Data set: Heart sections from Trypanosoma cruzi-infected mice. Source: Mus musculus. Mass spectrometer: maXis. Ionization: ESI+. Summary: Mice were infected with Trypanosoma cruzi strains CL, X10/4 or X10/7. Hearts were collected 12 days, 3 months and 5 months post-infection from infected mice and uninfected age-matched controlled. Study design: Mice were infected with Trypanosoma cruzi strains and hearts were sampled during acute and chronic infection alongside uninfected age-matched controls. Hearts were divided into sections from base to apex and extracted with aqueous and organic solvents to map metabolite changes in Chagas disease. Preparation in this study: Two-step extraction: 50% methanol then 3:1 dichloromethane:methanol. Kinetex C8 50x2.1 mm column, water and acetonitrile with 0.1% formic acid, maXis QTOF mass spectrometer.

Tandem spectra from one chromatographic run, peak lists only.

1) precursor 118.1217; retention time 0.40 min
<peak_mz>118.122 100.112</peak_mz>
<rel>100 61</rel>

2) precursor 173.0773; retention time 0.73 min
<peak_mz>84.959 171.020 89.941 90.950 120.984 93.065 117.950 114.970 118.922 155.948 144.978</peak_mz>
<rel>100 11 11 10 9 9 9 7 7 7 3</rel>

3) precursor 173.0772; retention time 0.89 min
<peak_mz>84.959 102.969 105.936 113.962 105.951 99.002 138.986 165.041 109.959 110.041 103.956 84.079</peak_mz>
<rel>100 31 22 19 16 15 15 14 14 11 8 4</rel>

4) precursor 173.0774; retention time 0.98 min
<peak_mz>84.960 102.968 120.981 122.977 96.999 156.960 114.975 173.080 149.976 122.018 131.943 158.976 137.096 113.962</peak_mz>
<rel>100 28 18 18 16 16 16 16 15 15 13 10 9 9</rel>

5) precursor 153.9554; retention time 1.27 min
<peak_mz>90.944 97.006 78.995 135.005 81.032 153.955 125.961 134.937 108.041 108.957 126.967 106.050 99.933</peak_mz>
<rel>100 19 18 18 16 16 15 15 14 12 12 9 5</rel>

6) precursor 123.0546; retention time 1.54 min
<peak_mz>123.053 80.049 96.043 78.031 120.976</peak_mz>
<rel>100 77 10 9 6</rel>

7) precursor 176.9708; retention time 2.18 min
<peak_mz>91.054 119.048 97.005 158.006 100.071 114.973 153.942 87.002 100.993 174.983 86.092 95.010 105.045 90.946 120.978 85.935 89.937 102.967 160.073 135.949 153.013 125.959 128.949 90.995 147.078</peak_mz>
<rel>100 69 15 12 11 10 10 9 9 9 9 9 9 9 9 8 8 6 6 5 5 5 5 4 4</rel>

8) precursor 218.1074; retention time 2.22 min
<peak_mz>135.081 191.115 134.015 84.084 98.099 98.974 109.049 103.005 202.965 95.086 193.034 201.030 203.018 201.112 142.065 195.938</peak_mz>
<rel>100 92 73 67 65 61 61 57 57 53 53 47 47 43 41 37</rel>

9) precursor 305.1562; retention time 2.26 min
<peak_mz>305.155 95.047 289.136 110.073 186.121 79.052 97.066 111.044 162.132 145.061 137.063 151.083 159.062 170.022 106.036 133.035 213.085 198.126 264.925 82.049 121.076 184.073 149.026 99.041 101.058 168.057 226.110 85.083</peak_mz>
<rel>100 15 9 9 9 9 8 8 8 8 7 7 7 7 7 7 7 6 6 6 6 6 6 6 6 6 6 6</rel>

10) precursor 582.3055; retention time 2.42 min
<peak_mz>184.073 86.096 124.999 582.301 185.076 81.071</peak_mz>
<rel>100 35 25 9 6 2</rel>

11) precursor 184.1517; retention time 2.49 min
<peak_mz>156.136 85.064 123.079 184.153 102.091 81.066 116.971 125.065 96.079 147.080 91.050 100.076 82.042 95.058 107.080 109.025 129.064 105.069 168.126 157.141 75.026 78.062 76.002 124.083 83.086 115.958 76.976 156.888</peak_mz>
<rel>100 41 29 23 15 12 11 8 7 7 6 6 6 6 6 6 6 5 5 5 4 4 4 4 4 3 2 2</rel>

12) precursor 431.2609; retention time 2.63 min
<peak_mz>431.262 81.071 95.088 113.061 97.063 107.089 105.068 91.054 151.112 93.069 125.057 177.122 111.083 131.087 122.107 161.132 83.088 119.085 137.093 429.234 133.075 169.088 144.096 121.065 123.076 108.097 122.069 234.086</peak_mz>
<rel>100 18 17 16 15 14 14 14 14 12 11 11 11 10 10 10 9 9 9 9 8 8 8 8 8 7 7 7</rel>

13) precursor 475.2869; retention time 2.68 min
<peak_mz>475.292 123.082 97.063 79.054 429.294 95.086 135.115 81.067 105.045 93.066 105.069 165.123 125.003 133.098 91.053 132.082 109.099 251.122 109.064 101.060 84.043 324.233 119.055 99.041 204.114 153.087 121.104 150.105</peak_mz>
<rel>100 38 35 31 24 20 20 20 19 15 15 15 15 15 15 15 15 15 14 13 13 13 12 12 12 12 11 11</rel>

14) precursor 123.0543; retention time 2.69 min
<peak_mz>123.053 80.049 106.030 96.043 105.043 78.035 107.048 81.070</peak_mz>
<rel>100 100 19 16 11 9 6 5</rel>

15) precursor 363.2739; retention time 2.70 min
<peak_mz>171.013 155.019 137.007 156.999 121.010 153.003 172.013 251.149 93.035 75.025 173.012 79.020 139.024 156.019 110.072 172.169 123.078 162.088 212.044 175.009 122.012 189.021 122.990 99.081 159.078 118.998 259.167 108.055</peak_mz>
<rel>100 60 48 23 22 21 20 13 13 9 7 7 7 6 6 5 5 5 5 5 4 4 4 4 4 3 3 3</rel>

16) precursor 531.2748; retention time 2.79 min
<peak_mz>119.084 133.065 120.088 91.053 118.084 107.085 135.080 83.046 105.068 79.054 95.084 114.064 117.068 93.069 123.056 123.077 263.127</peak_mz>
<rel>100 12 12 7 6 5 5 4 4 3 3 3 3 2 2 2 2</rel>

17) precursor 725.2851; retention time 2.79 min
<peak_mz>311.080 156.075 156.010 108.043 92.048 184.072 723.486 312.083 245.103 155.068 218.020 157.077 154.060 313.076 173.057 157.014 93.055 123.079 81.069 437.192 230.082 86.097 158.008 124.999 110.059 127.045 135.081 101.060</peak_mz>
<rel>100 58 40 38 25 23 19 14 12 7 7 7 6 6 5 5 5 4 4 4 4 3 3 3 3 3 3 2</rel>

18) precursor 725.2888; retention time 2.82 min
<peak_mz>311.080 156.077 184.071 108.043 92.049 156.012 723.487 312.086 154.061 155.070 86.095 129.101 173.059 245.101 313.079 218.022 110.058 123.080 124.998 97.064 171.077 95.084 83.083 157.074 125.022 104.109 85.028 101.060</peak_mz>
<rel>100 87 68 62 55 39 29 23 18 15 14 13 9 9 9 9 9 9 8 7 7 6 6 6 6 5 5 5</rel>

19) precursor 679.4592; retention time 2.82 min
<peak_mz>679.460 184.074 86.097 119.085 124.998 123.079 185.077 109.104 97.065 107.084 199.137 676.358 163.111 95.082 677.355 166.064 84.082 125.058 111.079 81.069 179.101 140.110 173.109 677.417 121.100 88.101 200.175 85.031</peak_mz>
<rel>100 39 11 7 7 4 3 3 3 3 2 2 2 2 2 2 2 2 2 2 2 2 2 2 2 2 2 2</rel>

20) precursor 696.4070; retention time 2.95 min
<peak_mz>184.073 124.999 86.096 123.078 185.079 696.412 87.099 98.985 282.107</peak_mz>
<rel>100 24 20 3 3 3 2 2 2</rel>

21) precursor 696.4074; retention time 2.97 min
<peak_mz>184.073 86.095 124.999 696.410 222.087 185.074 354.132 95.085 466.221</peak_mz>
<rel>100 21 20 5 5 5 3 3 2</rel>

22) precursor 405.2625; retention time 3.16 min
<peak_mz>405.264 403.282 91.053 295.149 169.088 79.054 85.083 184.075 85.099 200.105 286.264 133.028 81.067 385.282 197.116 109.100 100.079 105.043 133.073 240.081 123.079 124.088 203.143 95.085 137.094 234.952 111.044 364.280</peak_mz>
<rel>100 22 20 20 20 18 18 17 17 17 16 16 15 14 13 13 12 12 12 11 11 11 11 11 11 11 9 9</rel>

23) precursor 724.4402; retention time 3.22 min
<peak_mz>184.072 86.095 124.999 185.076 724.447 104.105</peak_mz>
<rel>100 21 16 5 3 2</rel>

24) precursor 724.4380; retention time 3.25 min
<peak_mz>184.073 124.999 86.095 185.074 222.088 240.099 282.104 224.103 95.085 724.443</peak_mz>
<rel>100 19 19 5 4 3 2 2 2 2</rel>

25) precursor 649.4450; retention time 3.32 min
<peak_mz>184.073 86.096 649.452 124.999 185.077 104.106 98.984 81.068</peak_mz>
<rel>100 32 29 23 6 4 4 4</rel>

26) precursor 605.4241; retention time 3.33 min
<peak_mz>184.072 86.095 124.998 605.424 143.010 185.076</peak_mz>
<rel>100 32 29 19 3 3</rel>

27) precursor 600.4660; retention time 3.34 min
<peak_mz>89.058 184.073 341.306 133.085 95.084 109.104 342.307 600.469 97.101 415.254 125.002 517.371 335.188 110.073 86.097 133.064 583.340 173.130 219.104 221.137 84.044 187.147 413.358 259.201 135.124 260.168 78.010 129.056</peak_mz>
<rel>100 99 95 86 83 75 75 70 54 54 52 52 42 39 39 39 38 35 34 34 34 34 34 33 32 32 31 31</rel>

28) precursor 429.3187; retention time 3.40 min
<peak_mz>429.318 84.082 350.002 184.113 75.041 120.087 95.059 84.042 125.065 134.075 187.129 223.113 135.115 185.078 224.055 359.141 129.101 155.065 190.960 173.134 119.083 95.089 107.083 184.090 370.209 133.062 256.068 93.072</peak_mz>
<rel>100 11 6 6 5 4 4 4 4 4 4 4 4 4 4 4 4 3 3 3 3 3 3 3 3 3 3 3</rel>

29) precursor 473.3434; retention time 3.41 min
<peak_mz>473.349 87.043 84.080 184.081 83.083 107.087 109.063 98.095 81.067 91.054 120.052 119.037 128.060 123.083 243.083 131.045 133.107 174.134 109.103 357.232 175.145 228.939 280.187 179.107 365.059 471.351 129.103 155.055</peak_mz>
<rel>100 27 25 25 21 21 20 19 18 18 18 17 17 17 17 16 16 16 15 15 14 14 14 14 14 14 13 13</rel>

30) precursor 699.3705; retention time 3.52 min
<peak_mz>184.072 439.342 124.998 86.096 185.077 99.044 85.104 173.081 93.069 98.983 261.228 440.348 341.308 267.267 81.066 95.085 83.085 107.083 155.009 135.047 186.076 339.291 441.351 123.116 129.059 245.140 109.104 127.152</peak_mz>
<rel>100 35 31 31 13 9 7 5 5 5 5 5 5 5 4 4 4 4 4 4 4 4 4 3 3 3 3 3</rel>

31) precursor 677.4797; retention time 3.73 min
<peak_mz>184.073 677.482 86.096 124.999 481.394 104.105 98.983 107.084 185.078 95.087 109.100 120.082 97.098 215.125 675.446 482.395 109.027 102.053 159.076 166.060</peak_mz>
<rel>100 33 26 23 7 6 6 4 4 4 4 3 3 3 3 2 2 2 2 2</rel>

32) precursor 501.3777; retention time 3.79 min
<peak_mz>501.376 81.070 91.052 109.099 83.093 87.047 184.074 249.178 339.757 105.070 420.784 175.101 94.071 137.132 427.255 123.080 230.188 133.072 145.099 97.064 198.985 89.019 214.003 305.150 327.132 112.079 475.268 79.052</peak_mz>
<rel>100 5 4 4 4 4 4 4 4 4 4 4 3 3 3 3 3 3 3 3 3 3 3 3 3 3 3 3</rel>

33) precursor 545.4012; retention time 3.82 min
<peak_mz>545.399 106.078 109.069 174.087 125.092 487.299 349.179 83.084 84.042 122.086 319.208 115.056 368.893 543.432 101.096 328.115 86.096 157.125 189.112 230.984 417.254 185.134 390.276 495.329 104.106 123.074 171.096 309.167</peak_mz>
<rel>100 13 12 11 10 10 10 9 9 9 9 9 9 9 8 8 8 8 8 8 8 8 8 8 7 7 7 7</rel>

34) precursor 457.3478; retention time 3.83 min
<peak_mz>457.349 95.084 311.297 147.112 357.011 119.088 145.970 171.116 347.133 219.085 317.217 356.337 107.083 109.100 81.032 200.139 455.239 421.356 153.090 299.170 404.287 154.963 455.301 128.877</peak_mz>
<rel>100 11 6 6 6 6 5 5 5 5 5 5 5 5 5 4 4 4 4 4 3 3 2 2</rel>

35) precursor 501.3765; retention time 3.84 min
<peak_mz>501.374 104.110 84.082 87.044 109.100 125.002 197.086 107.089 169.091 97.096 403.250 119.085 134.096 282.184 188.137 220.125 161.129 164.015 86.095 137.136 286.185 95.048 111.042 137.058 205.014 320.249 360.144 444.316</peak_mz>
<rel>100 18 17 16 15 15 14 13 13 11 11 11 11 11 10 10 10 10 10 10 10 9 9 9 9 9 9 9</rel>

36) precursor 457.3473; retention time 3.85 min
<peak_mz>457.347 191.177 103.074 84.075 105.069 272.990 80.038 91.054 131.049 136.067 93.068 248.135 255.153 188.070 209.110 123.042 267.232 437.186 104.104 181.109 94.073 107.087 286.234 117.067 146.939 165.020 437.319 231.916</peak_mz>
<rel>100 11 10 9 8 7 7 7 7 6 6 6 6 6 6 5 5 5 5 5 5 5 5 4 4 4 4 4</rel>

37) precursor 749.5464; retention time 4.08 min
<peak_mz>184.073 86.096 124.999 185.076 93.070 104.107 605.543</peak_mz>
<rel>100 23 15 6 3 3 3</rel>

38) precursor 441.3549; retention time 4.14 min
<peak_mz>441.351 95.085 154.987 150.067 132.093 137.076 123.116 202.989 207.154 185.128 299.323 165.160 239.238 104.102 144.994 328.909 145.105 86.097 369.232 83.085 387.362</peak_mz>
<rel>100 20 13 13 12 12 11 11 11 11 11 10 10 9 9 8 8 7 7 6 6</rel>

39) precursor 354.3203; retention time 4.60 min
<peak_mz>79.020 95.015 84.083 314.288 136.996 97.033 93.035 131.056 313.296 115.005 230.140 329.293 77.044 80.018 332.302 167.129 331.305 181.077 75.025</peak_mz>
<rel>100 48 22 17 16 15 15 13 13 11 11 11 10 10 10 9 7 6 5</rel>

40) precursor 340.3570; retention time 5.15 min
<peak_mz>340.357 184.076 79.053 98.100 151.013 172.169 100.078 263.898 254.250 80.049 200.203 240.229 109.091 81.068 124.997 84.085 121.098 99.081 264.264 179.104 102.088 229.160 219.208 296.326</peak_mz>
<rel>100 16 9 8 8 8 7 7 7 6 6 6 5 5 5 5 5 5 5 4 4 4 4 4</rel>

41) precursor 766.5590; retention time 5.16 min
<peak_mz>184.073 86.096 124.999 238.084 224.106 185.077 99.082 87.045 81.069 107.084</peak_mz>
<rel>100 24 11 9 6 4 3 3 3 2</rel>

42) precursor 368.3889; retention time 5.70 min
<peak_mz>79.054 107.087 249.015 157.074 148.120 135.117 102.090 168.141 256.214 214.213</peak_mz>
<rel>100 83 63 61 59 57 56 56 37 26</rel>

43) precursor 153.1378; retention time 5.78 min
<peak_mz>153.136 106.062 96.077 111.081 125.106</peak_mz>
<rel>100 21 15 14 10</rel>

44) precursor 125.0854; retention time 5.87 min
<peak_mz>83.059 84.043 81.053</peak_mz>
<rel>100 25 21</rel>

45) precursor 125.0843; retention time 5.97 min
<peak_mz>125.085 83.060 123.067 97.052 79.036 84.076 107.058 116.971</peak_mz>
<rel>100 26 17 13 11 10 9 9</rel>

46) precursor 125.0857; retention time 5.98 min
<peak_mz>83.060 85.030 95.063 107.048 81.050 119.958</peak_mz>
<rel>100 20 19 15 13 11</rel>

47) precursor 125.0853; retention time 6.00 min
<peak_mz>125.084 84.049 83.060 98.052 85.041 97.043 107.056</peak_mz>
<rel>100 68 61 24 19 18 18</rel>

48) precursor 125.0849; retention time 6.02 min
<peak_mz>83.058 84.056 107.059 125.085 81.053 116.958 95.050 80.042</peak_mz>
<rel>100 100 97 71 35 24 22 14</rel>

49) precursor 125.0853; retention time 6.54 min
<peak_mz>83.060 125.086 84.056 107.060 84.076 96.041</peak_mz>
<rel>100 48 12 10 10 9</rel>

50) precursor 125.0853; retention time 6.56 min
<peak_mz>125.085 84.044 83.059 97.050 107.060 123.055 82.060 84.077 108.991</peak_mz>
<rel>100 55 34 15 15 9 8 8 8</rel>

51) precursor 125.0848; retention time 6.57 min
<peak_mz>83.059 84.043 125.081 107.059 107.013</peak_mz>
<rel>100 67 59 21 17</rel>
